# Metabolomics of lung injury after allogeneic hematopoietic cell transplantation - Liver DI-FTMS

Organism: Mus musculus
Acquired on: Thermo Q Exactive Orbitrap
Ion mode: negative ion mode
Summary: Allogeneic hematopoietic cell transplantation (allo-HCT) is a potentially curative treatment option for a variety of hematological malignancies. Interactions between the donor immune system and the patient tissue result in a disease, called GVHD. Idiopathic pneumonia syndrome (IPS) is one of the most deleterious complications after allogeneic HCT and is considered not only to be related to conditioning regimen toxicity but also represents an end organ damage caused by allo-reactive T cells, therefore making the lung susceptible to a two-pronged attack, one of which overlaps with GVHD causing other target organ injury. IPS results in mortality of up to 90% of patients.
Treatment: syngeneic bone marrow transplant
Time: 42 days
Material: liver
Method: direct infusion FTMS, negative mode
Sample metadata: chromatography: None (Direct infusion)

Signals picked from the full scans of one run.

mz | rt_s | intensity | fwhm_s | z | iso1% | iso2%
917.734 | 58 | 1.2e5 | 70 | - | - | -
921.751 | 63 | 9.9e4 | 38 | - | - | -
867.552 | 74 | 1.6e5 | 140 | - | - | -
720.591 | 74 | 8.4e4 | 97 | - | - | -
778.563 | 74 | 7.2e4 | 27 | - | - | -
1441.804 | 74 | 6.1e4 | 32 | - | - | -
768.529 | 79 | 2.6e5 | 32 | - | - | -
923.757 | 85 | 8.3e4 | 48 | - | - | -
1400.714 | 90 | 6.4e4 | 75 | - | - | -
810.598 | 96 | 7.5e4 | 108 | - | - | -
202.079 | 101 | 5.6e6 | 38 | - | - | -
217.085 | 101 | 7.9e4 | 32 | - | - | -
654.488 | 101 | 7.7e4 | 32 | - | - | -
655.500 | 101 | 6.3e4 | 38 | - | - | -
817.536 | 106 | 7.0e5 | 65 | - | - | -
916.722 | 112 | 9.9e4 | 119 | - | - | -
923.756 | 112 | 6.5e4 | 27 | - | - | -
629.493 | 112 | 5.8e4 | 59 | - | - | -
771.556 | 117 | 1.2e5 | 48 | - | - | -
832.603 | 123 | 8.3e4 | 86 | - | - | -
813.541 | 123 | 6.7e4 | 108 | - | - | -
857.590 | 123 | 6.0e4 | 48 | - | - | -
582.948 | 128 | 5.4e4 | 38 | - | - | -
768.547 | 133 | 2.4e5 | 43 | - | - | -
869.568 | 133 | 2.2e5 | 210 | - | - | -
852.590 | 133 | 1.9e5 | 27 | - | - | -
835.615 | 133 | 8.0e4 | 377 | - | - | -
1450.796 | 133 | 7.8e4 | 113 | - | - | -
1020.842 | 133 | 7.5e4 | 27 | - | - | -
1587.690 | 133 | 7.4e4 | 65 | - | - | -
287.142 | 133 | 6.9e4 | 70 | - | - | -
1490.800 | 133 | 6.4e4 | 86 | - | - | -
829.590 | 139 | 1.4e5 | 366 | - | - | -
875.587 | 139 | 1.0e5 | 129 | 1 | 67 | -
658.519 | 139 | 8.4e4 | 210 | - | - | -
1187.831 | 139 | 7.5e4 | 48 | - | - | -
738.542 | 139 | 7.5e4 | 151 | - | - | -
912.798 | 139 | 6.5e4 | 81 | - | - | -
911.794 | 139 | 6.2e4 | 65 | - | - | -
906.781 | 144 | 1.2e5 | 38 | - | - | -
791.521 | 144 | 6.5e4 | 59 | - | - | -
911.795 | 149 | 7.0e4 | 102 | - | - | -
799.535 | 149 | 6.0e4 | 43 | - | - | -
771.557 | 155 | 1.3e5 | 124 | - | - | -
685.611 | 155 | 6.5e4 | 48 | - | - | -
1087.837 | 160 | 7.0e4 | 65 | - | - | -
1422.698 | 160 | 6.9e4 | 113 | - | - | -
831.599 | 166 | 9.2e4 | 70 | - | - | -
217.085 | 166 | 9.0e4 | 221 | - | - | -
832.587 | 171 | 7.8e4 | 232 | - | - | -
793.536 | 182 | 6.5e5 | 124 | - | - | -
894.732 | 182 | 2.7e5 | 189 | 1 | 33 | -
913.707 | 182 | 9.6e4 | 167 | 1 | 76 | -
855.601 | 182 | 8.7e4 | 70 | - | - | -
923.767 | 182 | 8.1e4 | 32 | - | - | -
927.772 | 182 | 8.0e4 | 97 | 1 | 86 | 81
920.335 | 182 | 7.1e4 | 38 | - | - | -
876.591 | 182 | 6.5e4 | 38 | - | - | -
811.606 | 182 | 6.3e4 | 59 | - | - | -
827.588 | 187 | 2.3e5 | 129 | - | - | -
742.541 | 187 | 1.4e5 | 544 | - | - | -
792.546 | 187 | 8.0e4 | 32 | - | - | -
892.726 | 193 | 2.2e5 | 156 | 1 | 61 | -
917.738 | 193 | 1.7e5 | 162 | 1 | 82 | -
905.771 | 193 | 1.7e5 | 280 | - | - | -
904.771 | 193 | 1.7e5 | 366 | - | - | -
906.782 | 193 | 1.6e5 | 140 | - | - | -
906.774 | 193 | 1.6e5 | 420 | - | - | -
907.785 | 193 | 1.5e5 | 32 | - | - | -
920.749 | 193 | 1.5e5 | 318 | 1 | 92 | -
910.795 | 193 | 1.2e5 | 533 | 1 | 88 | 75
916.726 | 193 | 1.1e5 | 145 | - | - | -
923.758 | 193 | 1.0e5 | 124 | - | - | -
832.604 | 193 | 8.5e4 | 102 | - | - | -
926.774 | 193 | 7.5e4 | 22 | 1 | 83 | 91
860.618 | 193 | 7.3e4 | 48 | - | - | -
920.757 | 193 | 6.1e4 | 22 | - | - | -
817.536 | 198 | 7.0e5 | 97 | - | - | -
905.779 | 198 | 1.6e5 | 119 | - | - | -
924.762 | 198 | 1.0e5 | 399 | - | - | -
926.769 | 198 | 9.2e4 | 189 | 1 | 68 | -
251.166 | 198 | 7.6e4 | 48 | - | - | -
778.563 | 209 | 7.4e4 | 38 | - | - | -
750.546 | 209 | 7.3e4 | 92 | - | - | -
202.079 | 214 | 5.7e6 | 210 | - | - | -
325.185 | 214 | 4.6e5 | 377 | - | - | -
772.560 | 214 | 1.0e5 | 129 | - | - | -
869.518 | 214 | 1.0e5 | 339 | - | - | -
634.501 | 214 | 8.2e4 | 436 | - | - | -
794.536 | 220 | 2.8e5 | 366 | - | - | -
311.169 | 220 | 9.3e4 | 135 | - | - | -
1490.800 | 220 | 8.4e4 | 27 | - | - | -
987.844 | 220 | 6.6e4 | 48 | - | - | -
771.548 | 225 | 6.1e4 | 43 | - | - | -
799.534 | 230 | 8.6e4 | 129 | - | - | -
776.556 | 236 | 7.2e4 | 43 | - | - | -
810.597 | 236 | 7.1e4 | 81 | - | - | -
855.600 | 241 | 7.3e4 | 86 | - | - | -
216.082 | 252 | 8.0e5 | 135 | - | - | -
202.078 | 257 | 6.3e5 | 205 | - | - | -
